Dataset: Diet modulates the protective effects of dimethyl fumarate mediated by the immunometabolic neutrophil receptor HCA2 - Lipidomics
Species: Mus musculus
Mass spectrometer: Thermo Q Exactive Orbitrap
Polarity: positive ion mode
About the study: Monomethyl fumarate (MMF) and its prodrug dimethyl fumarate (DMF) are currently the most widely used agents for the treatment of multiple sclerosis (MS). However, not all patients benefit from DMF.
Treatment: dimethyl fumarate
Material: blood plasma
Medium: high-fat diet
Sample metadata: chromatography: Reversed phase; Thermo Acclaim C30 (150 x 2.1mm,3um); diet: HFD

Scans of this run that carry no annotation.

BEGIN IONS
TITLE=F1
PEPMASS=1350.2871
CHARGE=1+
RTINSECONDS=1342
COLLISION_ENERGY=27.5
132.8290 25
343.8501 36
369.3514 100
370.3565 52
403.3247 26
606.1017 30
696.5762 55
697.5837 54
1309.5997 36
END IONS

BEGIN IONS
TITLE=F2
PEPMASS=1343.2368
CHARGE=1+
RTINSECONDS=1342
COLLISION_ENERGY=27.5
109.1020 18
138.1270 14
244.1753 14
259.2380 16
274.3040 16
369.3519 100
END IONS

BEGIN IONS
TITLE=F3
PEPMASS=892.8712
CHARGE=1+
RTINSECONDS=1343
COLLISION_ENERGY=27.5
91.9477 67
91.9544 100
98.0728 23
98.0795 28
387.8857 29
425.7703 30
END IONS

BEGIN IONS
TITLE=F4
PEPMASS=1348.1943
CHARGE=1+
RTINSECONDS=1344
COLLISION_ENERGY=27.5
99.9265 30
282.3334 34
300.2719 32
327.2296 96
369.3528 49
695.5684 66
696.5757 100
875.3346 37
1131.0436 39
END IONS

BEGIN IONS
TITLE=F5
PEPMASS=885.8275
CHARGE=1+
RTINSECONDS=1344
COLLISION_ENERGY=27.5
63.0636 24
85.8781 23
85.8840 21
91.9506 72
93.0371 30
120.9070 23
134.8211 26
367.0253 26
382.9420 25
404.2656 27
868.8651 26
885.8228 100
END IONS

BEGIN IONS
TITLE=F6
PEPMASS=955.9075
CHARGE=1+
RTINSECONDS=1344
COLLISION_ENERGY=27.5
71.0857 100
83.0861 73
95.0859 70
97.1016 69
104.0002 38
111.1172 55
125.1333 52
END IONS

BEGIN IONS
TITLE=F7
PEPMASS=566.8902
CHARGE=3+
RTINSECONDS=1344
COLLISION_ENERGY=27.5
119.5985 24
161.0512 26
168.1871 25
180.1779 29
225.4654 33
226.9519 100
310.9364 44
END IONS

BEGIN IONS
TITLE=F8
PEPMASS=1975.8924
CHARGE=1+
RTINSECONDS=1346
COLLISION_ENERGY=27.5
147.1174 15
149.1325 9
163.5306 8
193.1938 10
332.6253 10
369.3531 100
370.3579 11
372.4910 11
495.9067 11
1212.8901 16
1320.3462 16
1502.7520 16
1606.4177 15
END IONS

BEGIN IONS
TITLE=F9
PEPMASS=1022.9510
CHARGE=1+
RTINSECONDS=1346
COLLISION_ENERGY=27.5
71.0859 56
81.0961 47
83.0859 49
91.9529 100
END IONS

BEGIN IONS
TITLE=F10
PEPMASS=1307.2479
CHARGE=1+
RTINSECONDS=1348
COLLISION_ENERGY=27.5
91.9485 100
91.9545 83
97.0555 39
127.0295 41
277.8506 44
587.3027 53
654.5224 42
808.5080 50
998.2861 48
1192.1790 55
END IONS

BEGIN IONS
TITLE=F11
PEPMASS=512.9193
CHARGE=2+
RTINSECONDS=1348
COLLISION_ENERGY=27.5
81.8251 31
87.6414 35
91.9501 100
96.3515 36
137.4401 41
212.1801 36
351.0122 37
352.5100 39
624.3680 46
820.8258 45
950.6184 39
END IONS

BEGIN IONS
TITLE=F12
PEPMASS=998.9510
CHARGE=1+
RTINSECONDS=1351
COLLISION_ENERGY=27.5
71.0859 52
91.9529 100
96.1242 18
113.9286 17
129.1674 21
221.0917 20
243.2698 22
475.5557 25
753.6324 27
END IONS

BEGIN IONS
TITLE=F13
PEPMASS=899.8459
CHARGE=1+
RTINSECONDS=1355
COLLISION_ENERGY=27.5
71.0860 13
85.1017 7
91.9486 11
91.9550 9
181.2010 4
454.7670 4
609.7956 4
899.8422 100
END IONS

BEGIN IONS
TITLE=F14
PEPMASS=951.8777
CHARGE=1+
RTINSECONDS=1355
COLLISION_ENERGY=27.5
66.8953 4
88.9715 4
91.8857 4
91.9524 15
120.0366 4
333.7043 5
337.6730 4
451.6608 5
700.7736 4
720.9401 5
951.8766 100
END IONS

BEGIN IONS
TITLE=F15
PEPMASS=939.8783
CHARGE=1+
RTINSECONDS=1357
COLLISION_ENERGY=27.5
91.9508 49
117.8889 10
119.1109 10
130.1028 10
149.0264 10
211.0266 9
620.7487 11
755.7752 10
925.8615 12
939.8723 100
END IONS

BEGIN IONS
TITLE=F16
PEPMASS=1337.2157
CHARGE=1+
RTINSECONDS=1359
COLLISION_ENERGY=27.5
119.1529 82
150.1717 79
184.0586 89
239.1440 82
285.2566 98
353.9779 85
969.7073 100
END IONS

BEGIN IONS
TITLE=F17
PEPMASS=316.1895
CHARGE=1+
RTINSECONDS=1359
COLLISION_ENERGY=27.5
76.0675 3
91.9529 3
120.1200 3
131.8351 3
256.2642 3
260.1274 4
316.1893 100
END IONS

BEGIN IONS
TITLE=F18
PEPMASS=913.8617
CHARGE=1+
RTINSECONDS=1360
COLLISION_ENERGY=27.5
91.9496 59
107.1074 13
209.8946 15
317.1837 16
710.9832 16
792.4428 20
803.8380 19
821.6548 17
910.9556 18
913.8537 100
END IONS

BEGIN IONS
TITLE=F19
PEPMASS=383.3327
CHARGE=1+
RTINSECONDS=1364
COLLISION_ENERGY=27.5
81.0700 9
91.9534 4
123.1171 3
135.1170 3
171.0880 3
178.9582 4
245.8844 3
365.3227 4
383.3316 100
END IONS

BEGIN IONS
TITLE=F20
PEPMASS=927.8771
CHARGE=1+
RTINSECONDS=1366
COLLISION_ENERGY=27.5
71.0860 5
91.9538 20
94.9200 6
104.0970 5
108.8443 5
152.9287 5
281.0593 5
422.7463 6
566.1779 6
619.4218 6
927.8773 100
END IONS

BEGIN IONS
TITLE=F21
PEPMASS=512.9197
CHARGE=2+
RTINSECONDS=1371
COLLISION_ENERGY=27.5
91.9495 100
93.5165 53
110.8517 53
129.1846 54
251.7066 55
260.5960 68
373.6994 53
638.2192 65
711.4124 59
782.9110 62
975.0987 62
END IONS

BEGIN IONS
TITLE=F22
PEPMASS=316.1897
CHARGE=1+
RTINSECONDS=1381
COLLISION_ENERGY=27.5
91.9532 3
256.2636 6
260.1276 6
316.1894 100
END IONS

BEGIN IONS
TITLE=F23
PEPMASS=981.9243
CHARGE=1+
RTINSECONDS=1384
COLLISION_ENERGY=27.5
71.0858 7
91.9535 12
494.1965 9
981.9207 100
END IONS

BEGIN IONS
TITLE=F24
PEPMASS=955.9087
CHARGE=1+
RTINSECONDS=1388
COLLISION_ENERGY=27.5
67.0415 8
91.9523 46
346.1089 9
411.4893 9
678.7120 11
686.4037 12
955.9074 100
END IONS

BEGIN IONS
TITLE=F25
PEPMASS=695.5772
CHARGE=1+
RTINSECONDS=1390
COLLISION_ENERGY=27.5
61.9975 14
91.9484 35
91.9543 38
124.9547 20
163.8380 17
191.8048 18
271.8685 18
327.2296 100
392.1819 18
402.7246 18
695.5775 69
END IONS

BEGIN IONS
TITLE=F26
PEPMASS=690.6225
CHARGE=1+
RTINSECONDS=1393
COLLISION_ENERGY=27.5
91.9497 100
91.9554 57
123.0919 32
223.2841 34
279.1205 28
662.5196 41
END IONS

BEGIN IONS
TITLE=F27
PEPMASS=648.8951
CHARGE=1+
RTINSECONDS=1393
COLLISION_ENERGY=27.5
52.9912 24
91.9497 100
221.2187 33
226.9509 45
244.1058 31
399.0722 32
510.4985 32
END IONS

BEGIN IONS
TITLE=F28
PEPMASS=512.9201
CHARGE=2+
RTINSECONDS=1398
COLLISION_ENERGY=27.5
91.9490 79
91.9539 100
182.6524 82
252.7668 77
305.9453 78
360.0560 72
END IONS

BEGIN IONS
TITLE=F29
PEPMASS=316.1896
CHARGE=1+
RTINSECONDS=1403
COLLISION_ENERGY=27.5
60.0463 2
91.9504 4
256.2641 4
260.1257 5
316.1894 100
END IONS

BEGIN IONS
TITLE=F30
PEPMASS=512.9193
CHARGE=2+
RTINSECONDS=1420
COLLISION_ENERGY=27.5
72.1700 42
91.9508 100
132.9472 43
154.3312 56
188.4975 43
190.0489 46
204.8874 48
240.3237 57
240.9684 52
257.0366 56
271.8055 40
278.3261 42
359.8301 53
419.2952 59
779.3138 52
912.6196 54
946.3976 63
END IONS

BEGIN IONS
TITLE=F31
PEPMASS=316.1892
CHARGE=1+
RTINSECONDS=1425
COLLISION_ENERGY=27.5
53.9830 2
70.9823 3
91.9493 6
91.9552 5
99.9169 3
220.8508 3
256.2650 4
260.1262 4
316.1895 100
END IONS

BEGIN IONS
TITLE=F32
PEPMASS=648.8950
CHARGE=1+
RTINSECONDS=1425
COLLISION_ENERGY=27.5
91.9506 100
95.9973 30
117.9267 34
118.0981 36
226.9530 41
289.2776 41
END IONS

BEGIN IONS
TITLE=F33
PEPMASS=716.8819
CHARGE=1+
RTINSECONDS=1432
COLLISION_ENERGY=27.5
89.9104 24
91.9505 100
151.8967 28
164.1429 25
226.9521 70
240.9679 30
344.4049 24
441.1361 23
442.0934 30
END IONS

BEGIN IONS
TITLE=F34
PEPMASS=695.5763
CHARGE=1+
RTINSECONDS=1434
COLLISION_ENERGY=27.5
71.0407 8
91.0260 9
91.9515 33
98.0224 9
327.2300 100
349.1635 8
545.0993 9
668.1284 12
695.5734 72
END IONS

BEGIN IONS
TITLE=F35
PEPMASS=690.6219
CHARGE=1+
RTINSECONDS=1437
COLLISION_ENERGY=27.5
91.9495 100
91.9553 84
238.8462 37
END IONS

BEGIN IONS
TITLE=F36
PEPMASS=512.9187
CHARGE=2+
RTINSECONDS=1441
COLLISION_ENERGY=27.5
91.9517 100
199.7034 40
236.2095 43
END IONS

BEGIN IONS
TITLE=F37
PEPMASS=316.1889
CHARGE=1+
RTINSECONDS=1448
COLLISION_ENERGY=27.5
59.9762 2
71.9125 2
91.9513 5
219.7619 3
256.2634 6
316.1894 100
END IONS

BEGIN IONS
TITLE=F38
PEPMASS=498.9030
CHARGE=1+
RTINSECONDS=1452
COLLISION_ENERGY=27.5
57.3570 30
66.2636 33
69.2201 35
91.9513 100
98.1854 51
107.6178 41
128.3408 44
306.5639 42
312.9644 41
321.8707 40
END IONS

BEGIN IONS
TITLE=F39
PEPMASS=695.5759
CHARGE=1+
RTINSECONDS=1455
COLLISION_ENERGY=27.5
74.9970 13
91.9541 32
117.9903 12
159.8939 12
284.0786 12
327.2295 100
364.2020 13
519.5020 14
695.5745 69
END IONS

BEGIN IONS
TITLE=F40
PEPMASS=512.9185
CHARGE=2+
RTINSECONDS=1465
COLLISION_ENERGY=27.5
72.5483 37
75.8903 47
90.9769 41
91.9517 100
97.8757 39
103.5024 44
118.3697 39
157.2312 48
218.9371 45
440.3777 49
END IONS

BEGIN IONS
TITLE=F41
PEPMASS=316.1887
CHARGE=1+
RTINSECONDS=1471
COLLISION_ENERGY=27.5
91.9501 4
104.0051 2
244.1453 4
247.0034 3
260.1272 4
316.1891 100
END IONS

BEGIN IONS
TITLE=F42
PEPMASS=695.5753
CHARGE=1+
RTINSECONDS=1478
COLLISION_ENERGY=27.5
91.9520 68
96.0482 15
128.0502 15
277.0049 15
310.1119 15
327.2299 100
695.5721 63
END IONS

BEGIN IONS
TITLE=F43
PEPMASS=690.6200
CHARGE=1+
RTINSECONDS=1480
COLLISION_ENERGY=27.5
59.9885 31
70.0702 34
91.9528 100
171.9337 28
564.2161 35
627.7670 34
651.1367 38
655.7532 39
END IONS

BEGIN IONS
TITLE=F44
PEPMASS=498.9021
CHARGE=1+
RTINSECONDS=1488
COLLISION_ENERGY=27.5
51.7525 39
65.6257 43
75.2235 51
79.6521 46
91.9522 100
104.1053 54
213.4137 55
END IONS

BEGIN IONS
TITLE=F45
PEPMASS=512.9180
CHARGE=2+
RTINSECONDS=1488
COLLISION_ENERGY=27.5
91.9500 100
91.9549 52
116.1192 47
163.6207 56
167.0699 47
232.6928 51
266.0213 53
377.6142 56
383.8512 52
END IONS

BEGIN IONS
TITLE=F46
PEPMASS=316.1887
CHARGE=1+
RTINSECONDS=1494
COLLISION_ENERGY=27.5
56.0456 3
91.9500 4
185.9086 3
234.0250 3
256.2651 4
260.1271 4
316.1893 100
END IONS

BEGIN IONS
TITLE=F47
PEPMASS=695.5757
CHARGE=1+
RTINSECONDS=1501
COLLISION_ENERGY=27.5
57.9320 22
61.9618 19
91.9522 70
150.8546 19
207.1201 23
327.2303 100
361.7668 22
515.2131 23
695.5739 60
END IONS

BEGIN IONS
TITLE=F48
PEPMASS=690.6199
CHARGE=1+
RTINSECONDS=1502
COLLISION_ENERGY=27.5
50.8670 23
56.1821 24
61.3608 29
72.5220 24
91.9518 100
99.4950 30
138.0607 26
196.2116 32
END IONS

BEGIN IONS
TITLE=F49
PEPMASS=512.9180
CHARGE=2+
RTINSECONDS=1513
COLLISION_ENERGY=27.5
75.1003 39
76.9197 43
79.1032 41
84.6521 41
91.9492 100
91.9546 88
93.4053 50
101.6460 50
130.2937 47
141.4078 49
162.1898 45
175.4233 51
374.4052 50
519.0869 54
692.6815 54
911.3474 54
1023.8521 58
END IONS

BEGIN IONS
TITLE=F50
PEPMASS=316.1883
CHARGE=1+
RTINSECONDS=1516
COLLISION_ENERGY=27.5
63.9527 2
65.0420 2
83.9647 3
91.9533 3
126.9458 3
256.2650 4
316.1892 100
END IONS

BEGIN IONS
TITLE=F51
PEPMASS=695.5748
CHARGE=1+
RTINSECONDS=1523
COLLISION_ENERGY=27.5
78.0159 29
91.9495 80
98.0785 34
216.2300 27
252.2452 28
327.2299 100
409.9253 28
695.5811 74
END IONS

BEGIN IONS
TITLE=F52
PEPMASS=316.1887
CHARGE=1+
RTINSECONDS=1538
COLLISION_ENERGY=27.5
91.9485 3
91.9535 7
256.2648 4
260.1252 5
276.1727 4
316.1892 100
END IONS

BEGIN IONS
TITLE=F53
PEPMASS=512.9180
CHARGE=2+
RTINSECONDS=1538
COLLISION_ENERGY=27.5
80.3936 35
85.0122 39
91.9503 100
94.2130 48
97.0334 39
110.1353 39
112.6284 38
160.1348 42
281.9249 44
298.8390 43
END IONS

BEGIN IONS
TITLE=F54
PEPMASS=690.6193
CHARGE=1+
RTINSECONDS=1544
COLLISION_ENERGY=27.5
91.9488 100
138.8207 38
181.8133 42
197.9832 41
END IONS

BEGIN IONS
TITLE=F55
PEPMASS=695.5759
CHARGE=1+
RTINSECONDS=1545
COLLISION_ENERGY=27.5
62.0023 13
91.9508 59
91.9558 16
327.2302 100
594.9164 16
695.5705 27
END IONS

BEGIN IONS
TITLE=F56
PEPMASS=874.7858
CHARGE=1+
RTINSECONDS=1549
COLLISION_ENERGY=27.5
91.9504 100
132.1282 20
408.4140 26
562.6979 31
782.9564 25
END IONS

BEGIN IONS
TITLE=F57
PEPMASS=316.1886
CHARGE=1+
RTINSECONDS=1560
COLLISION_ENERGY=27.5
91.9524 4
128.9028 3
154.9359 2
180.1930 3
250.1575 3
256.2643 5
316.1893 100
END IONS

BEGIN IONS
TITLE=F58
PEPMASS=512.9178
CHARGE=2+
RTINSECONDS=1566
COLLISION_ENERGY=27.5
86.8330 40
91.6256 55
91.9490 100
91.9545 93
341.6395 50
348.7312 48
378.3832 52
421.7439 56
480.1729 54
856.9120 55
END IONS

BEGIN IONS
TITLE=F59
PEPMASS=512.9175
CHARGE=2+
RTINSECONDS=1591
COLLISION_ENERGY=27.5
75.6975 59
88.5692 60
91.9520 100
100.5804 70
118.1283 59
123.4427 62
177.9491 73
201.2787 71
464.8476 81
END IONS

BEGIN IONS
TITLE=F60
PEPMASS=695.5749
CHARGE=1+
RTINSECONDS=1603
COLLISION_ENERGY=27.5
70.0132 22
87.9277 22
91.9497 78
223.1501 26
244.1602 23
327.2306 100
348.1315 28
695.5755 37
END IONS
